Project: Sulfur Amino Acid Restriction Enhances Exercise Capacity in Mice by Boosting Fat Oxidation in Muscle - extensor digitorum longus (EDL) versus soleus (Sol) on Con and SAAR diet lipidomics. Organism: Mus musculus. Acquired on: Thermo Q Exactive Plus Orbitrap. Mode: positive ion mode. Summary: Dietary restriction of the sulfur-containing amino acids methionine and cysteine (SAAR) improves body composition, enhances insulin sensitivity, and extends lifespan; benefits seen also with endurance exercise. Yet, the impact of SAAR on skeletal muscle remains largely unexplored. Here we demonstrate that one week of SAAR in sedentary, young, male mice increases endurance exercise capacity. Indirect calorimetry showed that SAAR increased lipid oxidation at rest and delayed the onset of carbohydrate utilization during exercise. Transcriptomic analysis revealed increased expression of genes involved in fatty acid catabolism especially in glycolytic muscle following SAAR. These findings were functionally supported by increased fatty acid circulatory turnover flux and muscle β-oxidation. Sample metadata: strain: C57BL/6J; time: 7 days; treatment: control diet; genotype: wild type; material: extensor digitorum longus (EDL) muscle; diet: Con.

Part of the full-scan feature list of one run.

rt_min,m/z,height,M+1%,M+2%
12.05,465.319,2.3e5,-,-
12.05,477.334,2.3e5,-,-
12.05,800.581,2.2e5,-,-
12.05,798.564,2.1e5,-,-
12.05,531.272,2.1e5,-,-
12.05,437.273,2.0e5,-,-
12.05,645.543,2.0e5,-,-
12.07,499.094,1.1e6,22,55
12.07,466.259,6.2e5,38,-
12.07,465.370,5.5e5,30,-
12.07,465.467,5.5e5,29,-
12.07,568.530,5.1e5,33,-
12.07,266.173,4.5e5,-,-
12.07,460.363,4.1e5,-,-
12.07,433.365,3.9e5,-,-
12.07,321.240,3.7e5,-,-
12.07,441.225,3.4e5,-,-
12.07,259.169,3.2e5,-,-
12.07,868.510,3.1e5,-,-
12.07,481.365,2.9e5,-,-
12.07,435.345,2.9e5,-,-
12.07,428.373,2.7e5,-,-
12.07,361.346,2.7e5,-,-
12.07,479.350,2.6e5,-,-
12.07,774.505,2.6e5,-,-
12.07,405.373,2.6e5,-,-
12.07,521.076,2.5e5,-,-
12.07,678.299,2.5e5,-,-
12.07,487.449,2.2e5,-,-
12.09,585.241,1.2e6,24,-
12.09,824.544,8.8e5,51,12
12.09,814.560,5.8e5,52,-
12.09,590.196,5.3e5,-,-
12.09,846.526,4.8e5,54,-
12.09,385.245,4.4e5,-,-
12.09,482.494,3.7e5,-,-
12.09,293.208,3.0e5,-,-
12.09,863.555,3.0e5,-,-
12.09,836.542,2.9e5,56,-
12.09,966.725,2.5e5,53,-
12.09,822.187,2.5e5,-,-
12.09,355.321,2.4e5,-,-
12.09,541.387,2.3e5,-,-
12.09,339.326,2.3e5,-,-
12.11,365.302,6.1e5,-,-
12.11,417.372,3.4e5,30,-
12.11,570.546,3.0e5,-,-
12.11,341.305,2.5e5,-,-
12.11,501.394,2.1e5,-,-
12.14,441.373,1.4e6,31,-
12.14,608.466,3.9e5,38,-
12.14,367.155,3.8e5,-,-
12.14,326.342,2.3e5,-,-
12.16,783.673,8.5e5,52,13
12.16,797.689,5.7e5,49,-
12.16,449.435,4.0e5,40,-
12.18,466.462,2.7e5,-,-
12.18,623.387,2.7e5,-,-
12.18,494.494,2.2e5,38,-
12.21,724.729,5.3e5,54,-
12.21,808.513,4.8e5,47,-
12.21,676.304,2.6e5,-,-
12.21,660.606,2.4e5,-,-
12.21,761.678,2.4e5,-,-
12.21,861.748,2.2e5,-,-
12.23,754.740,6.4e5,-,-
12.23,736.729,5.1e5,54,-
12.23,764.544,5.0e5,49,-
12.23,710.713,4.7e5,45,-
12.23,700.490,4.3e5,47,-
12.23,575.503,3.2e5,-,-
12.23,902.576,3.2e5,54,-
12.23,353.305,2.8e5,-,-
12.23,459.302,2.6e5,-,-
12.25,488.395,4.6e5,25,-
12.25,354.373,2.7e5,-,-
12.25,458.384,2.7e5,-,-
12.25,486.358,2.5e5,-,-
12.28,809.544,3.4e5,47,-
12.28,547.509,2.4e5,-,-
12.28,807.537,2.1e5,-,-
12.30,414.411,9.8e5,26,-
12.30,790.703,5.6e5,58,-
12.30,518.421,4.4e5,33,-
12.30,750.505,3.8e5,46,-
12.30,910.545,2.3e5,-,-
12.30,666.693,2.2e5,45,-
12.30,413.415,2.1e5,-,-
12.32,702.649,1.5e6,46,13
12.32,715.646,1.3e6,44,8
12.32,537.879,9.3e5,16,-
12.32,597.937,6.6e5,21,-
12.32,674.620,5.6e5,47,-
12.32,465.478,5.2e5,32,-
12.32,528.478,4.4e5,39,-
12.32,739.646,3.3e5,50,-
12.32,439.462,3.3e5,-,-
12.32,393.336,3.2e5,-,-
12.32,461.399,3.1e5,-,-
12.32,802.703,3.0e5,77,-
12.32,593.943,2.9e5,-,-
12.32,542.494,2.9e5,39,-
12.32,505.352,2.4e5,-,-
12.35,477.467,1.3e6,30,-
12.35,639.582,9.3e5,62,17
12.35,806.533,4.1e5,-,-
12.35,540.478,3.6e5,41,-
12.35,816.719,3.5e5,54,-
12.35,453.478,3.3e5,31,-
12.35,491.483,3.1e5,-,-
12.35,576.572,2.5e5,-,-
12.35,419.388,2.3e5,-,-
12.37,463.378,7.3e5,26,-
12.37,492.405,4.2e5,-,-
12.37,605.300,3.5e5,38,-
12.37,531.475,3.4e5,-,-
12.37,608.598,3.1e5,-,-
12.37,526.520,2.8e5,38,-
12.37,498.452,2.5e5,-,-
12.37,550.556,2.1e5,-,-
12.37,564.572,2.0e5,-,-
12.39,752.523,8.2e5,41,11
12.39,509.493,3.4e5,35,-
12.39,362.305,2.7e5,-,-
12.42,578.587,9.9e5,36,-
12.42,566.551,8.5e5,39,-
12.42,410.339,7.5e5,26,-
12.42,566.587,7.2e5,33,-
12.42,636.629,6.9e5,-,-
12.42,433.415,6.4e5,34,-
12.42,834.528,5.2e5,43,-
12.42,501.464,4.7e5,-,-
12.42,468.478,2.7e5,-,-
12.42,623.504,2.5e5,-,-
12.42,447.431,2.5e5,-,-
12.42,723.541,2.3e5,48,-
12.44,489.478,1.4e6,37,-
12.44,839.555,1.0e6,47,15
12.44,552.572,9.6e5,39,-
12.44,838.559,6.9e5,-,-
12.44,549.524,5.3e5,34,-
12.44,622.613,5.2e5,47,-
12.44,524.540,4.5e5,42,-
12.44,844.510,2.9e5,46,-
12.44,648.629,2.5e5,-,-
12.44,451.451,2.5e5,35,-
12.47,884.544,5.9e5,57,21
12.47,826.538,3.3e5,53,-
12.47,822.528,3.3e5,45,-
12.47,650.645,2.7e5,47,-
12.47,835.559,2.6e5,56,-
12.49,443.388,1.2e6,32,-
12.49,445.367,4.6e5,37,-
12.49,530.493,3.4e5,43,-
12.51,980.646,1.2e6,57,20
12.51,716.522,2.2e5,53,-
12.51,383.352,2.0e5,-,-
12.54,431.388,2.5e5,-,-
12.56,726.504,1.7e6,37,-
12.56,689.560,1.3e6,42,11
12.56,551.504,3.8e5,30,-
12.56,992.740,2.3e5,67,-
12.58,663.640,8.5e5,48,-
12.58,824.520,3.3e5,44,-
12.58,740.544,2.7e5,-,-
12.58,950.635,2.4e5,67,-
12.61,865.570,4.9e5,61,-
12.61,428.373,2.7e5,-,-
12.61,741.551,2.2e5,-,-
12.63,939.596,5.8e5,65,18
12.63,423.362,5.0e5,34,-
12.63,682.460,4.3e5,43,-
12.63,738.522,4.2e5,48,-
12.63,665.434,3.4e5,48,-
12.65,719.570,2.0e6,46,9
12.65,647.423,1.0e6,39,-
12.65,764.538,6.4e5,49,-
12.65,472.400,4.5e5,28,-
12.65,752.538,3.8e5,60,-
12.65,461.399,3.0e5,-,-
12.65,676.304,2.9e5,-,-
12.65,624.593,2.6e5,-,-
12.68,782.713,1.3e6,60,-
12.68,802.735,1.1e6,-,-
12.68,383.331,6.9e5,-,-
12.68,790.537,4.8e5,49,-
12.68,728.667,4.5e5,53,-
12.68,353.341,4.1e5,25,-
12.68,705.590,3.3e5,51,-
12.68,761.696,2.3e5,-,-
12.70,516.478,3.6e5,-,-
12.70,506.363,3.4e5,34,-
12.72,411.362,1.1e6,30,-
12.72,770.714,1.0e6,51,-
12.72,749.533,9.9e5,45,-
12.72,522.597,7.7e5,38,-
12.72,771.515,7.0e5,41,-
12.72,781.535,4.6e5,-,-
12.72,395.388,4.5e5,-,-
12.72,431.352,3.1e5,35,-
